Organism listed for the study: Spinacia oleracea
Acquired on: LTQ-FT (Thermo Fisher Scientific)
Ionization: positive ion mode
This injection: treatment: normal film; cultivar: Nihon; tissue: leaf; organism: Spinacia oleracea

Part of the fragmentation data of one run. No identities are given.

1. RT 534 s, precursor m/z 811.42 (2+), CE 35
666.13: 221
667.02: 54
680.07: 787
680.91: 181
722.66: 214
723.49: 47
727.72: 57
728.52: 48
736.59: 999
737.42: 252
787.81: 59
788.47: 120
793.03: 78
793.98: 44
994.43: 48
1065.33: 79
1066.39: 68
1164.50: 178
1165.49: 159
1166.53: 56
1221.39: 90
1222.47: 102
1223.48: 41

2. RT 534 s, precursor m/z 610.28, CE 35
195.12: 176
236.19: 86
365.20: 143
366.27: 42
368.14: 114
397.18: 999
398.27: 220
436.13: 127
448.18: 971
449.32: 231
577.21: 237
578.19: 73

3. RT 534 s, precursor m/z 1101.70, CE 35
339.22: 68
391.28: 56
485.32: 129
486.29: 82
504.18: 48
607.32: 128
632.16: 50
647.25: 297
665.23: 999
891.51: 56
892.43: 67
1043.28: 183
1083.53: 215

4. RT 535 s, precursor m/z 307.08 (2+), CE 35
130.11: 950
179.15: 42
242.62: 279
243.24: 83
269.62: 347
275.58: 582
276.28: 42
298.57: 997
355.04: 999
381.18: 70
409.05: 155
484.12: 593
538.18: 155

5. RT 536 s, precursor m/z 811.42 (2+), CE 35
666.07: 265
666.92: 48
680.07: 766
680.99: 130
722.65: 221
723.44: 62
727.75: 67
736.57: 999
737.39: 223
788.06: 181
788.98: 43
793.00: 85
793.94: 53
994.34: 61
1065.42: 89
1066.42: 59
1164.42: 213
1165.42: 160
1221.49: 119
1222.58: 96
1223.54: 42

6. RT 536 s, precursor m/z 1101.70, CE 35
339.26: 58
485.29: 112
486.26: 64
514.20: 48
607.15: 72
647.20: 246
665.27: 999
892.31: 62
1043.48: 144
1083.48: 212

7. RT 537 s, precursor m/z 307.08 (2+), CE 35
130.06: 908
242.69: 316
269.66: 340
275.61: 506
298.59: 889
299.21: 81
355.03: 999
381.06: 64
409.09: 130
484.06: 536
538.16: 156

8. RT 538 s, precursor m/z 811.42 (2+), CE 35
665.83: 113
666.52: 151
680.07: 717
680.94: 93
722.39: 94
723.07: 105
727.62: 46
736.59: 999
737.43: 175
787.78: 82
788.49: 119
793.18: 93
994.30: 49
1065.35: 92
1066.39: 65
1164.47: 220
1165.46: 144
1221.49: 113
1222.52: 93

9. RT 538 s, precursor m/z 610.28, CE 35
195.08: 194
236.17: 96
365.20: 140
366.23: 44
368.22: 103
397.24: 916
398.24: 228
436.06: 129
448.16: 999
449.23: 213
577.23: 224
578.21: 92

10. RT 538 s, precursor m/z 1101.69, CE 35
339.23: 61
485.23: 119
486.26: 84
504.23: 45
607.19: 93
647.21: 229
665.29: 999
891.50: 57
892.37: 59
1043.26: 201
1083.43: 164

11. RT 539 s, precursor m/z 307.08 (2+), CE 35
130.10: 863
242.67: 338
260.67: 56
269.54: 406
275.64: 568
298.57: 905
355.10: 999
381.00: 59
409.06: 122
484.10: 509
538.03: 110

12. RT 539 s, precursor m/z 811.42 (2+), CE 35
665.79: 129
666.50: 131
679.85: 355
680.48: 481
722.31: 110
723.02: 119
727.61: 69
728.47: 41
736.56: 999
737.37: 238
787.81: 83
788.47: 108
793.14: 90
794.09: 69
994.47: 44
1065.40: 108
1066.45: 62
1164.42: 184
1165.45: 182
1221.52: 118
1222.57: 87

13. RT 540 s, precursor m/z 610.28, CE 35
195.13: 175
236.21: 89
365.21: 149
366.23: 53
368.15: 111
397.23: 998
398.21: 245
436.14: 133
448.14: 999
449.24: 221
577.26: 236
578.35: 82

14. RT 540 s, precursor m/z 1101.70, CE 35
339.14: 54
485.31: 136
486.30: 72
607.11: 127
647.26: 289
665.25: 999
892.25: 66
988.58: 48
1043.29: 217
1083.04: 49
1083.66: 208

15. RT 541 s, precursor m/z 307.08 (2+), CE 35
130.12: 927
242.57: 281
243.20: 63
269.65: 315
275.62: 434
298.55: 875
299.19: 43
355.06: 999
381.22: 44
409.02: 118
484.09: 557
538.02: 125

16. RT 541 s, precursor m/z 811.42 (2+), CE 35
308.18: 56
666.10: 211
666.84: 78
680.10: 764
681.03: 181
722.78: 234
727.74: 46
728.50: 44
736.25: 394
737.00: 999
788.17: 185
789.07: 46
793.56: 84
1065.41: 111
1066.45: 108
1164.39: 180
1165.50: 224
1166.48: 82
1221.48: 109
1222.46: 143

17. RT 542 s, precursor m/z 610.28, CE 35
195.05: 173
236.16: 83
365.24: 135
366.22: 60
368.18: 108
397.23: 905
398.32: 235
436.19: 120
448.18: 999
449.20: 228
577.22: 206
578.19: 111
592.28: 41

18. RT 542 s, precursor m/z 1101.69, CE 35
339.22: 58
485.42: 145
486.27: 65
504.25: 46
607.28: 116
632.20: 44
647.23: 249
665.30: 999
745.19: 42
891.47: 44
970.38: 42
1043.35: 183
1083.52: 234

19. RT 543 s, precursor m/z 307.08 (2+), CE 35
130.10: 899
242.65: 362
269.63: 363
275.61: 502
298.51: 859
355.03: 999
381.06: 66
409.17: 129
466.03: 41
484.15: 576
538.10: 128

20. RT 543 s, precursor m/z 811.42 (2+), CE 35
666.10: 236
680.06: 648
680.89: 93
722.60: 174
728.10: 66
736.58: 999
737.43: 146
788.12: 157
792.75: 44
793.61: 80
994.36: 56
1065.37: 94
1066.43: 65
1164.47: 190
1165.43: 169
1221.49: 96
1222.54: 91

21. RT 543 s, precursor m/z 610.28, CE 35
195.11: 151
236.17: 92
365.15: 116
366.16: 49
368.15: 128
397.18: 909
398.20: 237
436.14: 105
448.15: 999
449.23: 245
577.21: 220
578.32: 89

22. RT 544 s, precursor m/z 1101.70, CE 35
339.16: 76
485.28: 152
486.20: 90
504.22: 51
514.31: 51
536.17: 57
607.29: 128
632.13: 44
647.17: 243
665.25: 999
892.34: 55
1043.38: 165
1083.61: 250

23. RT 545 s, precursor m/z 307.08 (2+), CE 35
130.08: 877
242.69: 301
269.60: 295
275.62: 454
298.62: 958
355.10: 999
381.00: 67
409.08: 130
466.11: 42
484.06: 562
538.13: 141

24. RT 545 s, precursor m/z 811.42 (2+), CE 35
666.11: 385
666.93: 77
679.75: 448
680.50: 744
722.59: 246
723.40: 56
728.08: 105
736.23: 619
736.96: 999
788.00: 193
788.86: 81
793.20: 146
794.12: 74
994.40: 71
995.46: 47
1065.37: 123
1066.40: 113
1164.44: 296
1165.44: 231
1166.49: 64
1221.50: 154
1222.44: 131
1223.52: 40

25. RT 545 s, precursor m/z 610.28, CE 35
195.13: 166
236.12: 88
365.20: 116
366.26: 53
368.18: 96
397.20: 999
398.21: 199
436.16: 133
448.14: 942
449.14: 227
577.23: 236
578.34: 82

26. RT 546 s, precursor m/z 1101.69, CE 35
339.12: 47
485.25: 138
486.27: 81
504.25: 62
607.20: 61
647.29: 293
665.27: 999
891.39: 49
892.33: 63
988.30: 50
1043.30: 169
1083.45: 209

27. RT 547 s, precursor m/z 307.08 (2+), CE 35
130.12: 999
242.78: 312
260.89: 44
269.53: 342
275.64: 568
298.55: 996
355.07: 971
381.04: 89
409.09: 141
484.04: 581
485.12: 40
538.08: 149

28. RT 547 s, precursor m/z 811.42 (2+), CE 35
666.07: 201
666.89: 54
679.70: 312
680.43: 475
722.65: 195
723.47: 52
727.72: 43
728.48: 51
736.56: 999
737.37: 256
788.13: 174
789.01: 56
793.19: 90
994.35: 60
1065.49: 91
1066.50: 54
1164.44: 185
1165.44: 156
1166.43: 59
1221.44: 103
1222.45: 91

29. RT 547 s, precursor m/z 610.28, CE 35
195.07: 180
236.19: 90
365.21: 131
366.16: 53
368.23: 107
397.20: 943
398.30: 245
436.12: 113
448.15: 999
449.22: 251
577.21: 220
578.22: 107

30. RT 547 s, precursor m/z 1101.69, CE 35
339.20: 59
485.45: 122
486.26: 115
514.10: 43
607.33: 109
632.25: 41
647.21: 277
665.20: 999
891.41: 54
892.31: 77
970.39: 45
988.44: 47
1043.31: 228
1083.47: 237

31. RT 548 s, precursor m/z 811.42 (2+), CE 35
308.17: 57
666.07: 305
666.90: 74
679.74: 442
680.47: 681
722.59: 234
723.38: 72
727.99: 65
736.28: 705
736.98: 999
737.94: 49
788.10: 233
789.00: 59
792.70: 48
793.55: 110
994.31: 64
1065.40: 150
1066.35: 104
1164.50: 264
1165.47: 204
1166.50: 77
1221.46: 165
1222.41: 131

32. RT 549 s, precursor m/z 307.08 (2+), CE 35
130.11: 956
242.59: 268
269.60: 393
275.55: 432
276.18: 42
298.56: 814
299.20: 41
355.08: 999
381.09: 52
409.10: 143
484.06: 550
538.08: 137

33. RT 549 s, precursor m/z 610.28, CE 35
195.10: 188
236.18: 104
365.22: 147
366.17: 49
368.15: 105
397.19: 999
398.19: 247
436.12: 126
448.16: 998
449.17: 250
577.21: 228
578.25: 80

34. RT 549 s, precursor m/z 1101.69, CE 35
339.15: 68
391.14: 46
485.36: 155
486.21: 124
504.14: 53
514.33: 50
607.32: 104
631.94: 44
647.32: 324
665.17: 999
891.32: 41
892.25: 65
1043.30: 294
1083.64: 286

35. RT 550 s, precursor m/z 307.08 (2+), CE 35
130.18: 933
242.59: 295
243.24: 43
269.59: 294
275.64: 426
298.58: 999
355.09: 931
381.00: 56
409.05: 136
484.05: 474
538.02: 166

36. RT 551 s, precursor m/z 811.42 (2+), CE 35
666.06: 217
679.78: 298
680.45: 467
722.59: 177
727.83: 74
736.54: 999
737.38: 136
788.12: 177
793.21: 53
794.01: 43
994.38: 40
1065.41: 78
1066.34: 59
1164.52: 181
1165.51: 154
1166.50: 46
1221.45: 95
1222.44: 81

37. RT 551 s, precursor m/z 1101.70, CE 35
339.24: 80
391.22: 45
485.31: 119
486.19: 75
504.14: 59
607.27: 115
632.35: 43
647.32: 232
665.22: 999
859.48: 42
891.33: 72
892.27: 91
970.31: 41
1043.32: 236
1083.56: 273

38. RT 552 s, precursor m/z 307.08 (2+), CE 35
130.10: 853
242.59: 294
243.27: 44
269.66: 372
275.52: 452
298.52: 782
299.19: 41
355.05: 999
381.14: 60
409.14: 141
484.06: 522
538.15: 141

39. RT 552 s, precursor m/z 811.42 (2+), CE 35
665.68: 108
666.51: 156
680.04: 638
680.96: 116
722.32: 88
722.99: 125
727.65: 61
736.58: 999
737.43: 137
788.03: 144
793.12: 83
994.41: 51
1065.39: 97
1066.34: 57
1164.50: 182
1165.48: 144
1166.56: 40
1221.46: 97
1222.44: 67

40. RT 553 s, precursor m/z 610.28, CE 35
195.14: 178
236.13: 75
365.25: 119
366.31: 49
368.16: 111
397.20: 999
398.28: 236
436.24: 90
448.19: 969
449.23: 244
577.24: 237
578.27: 92
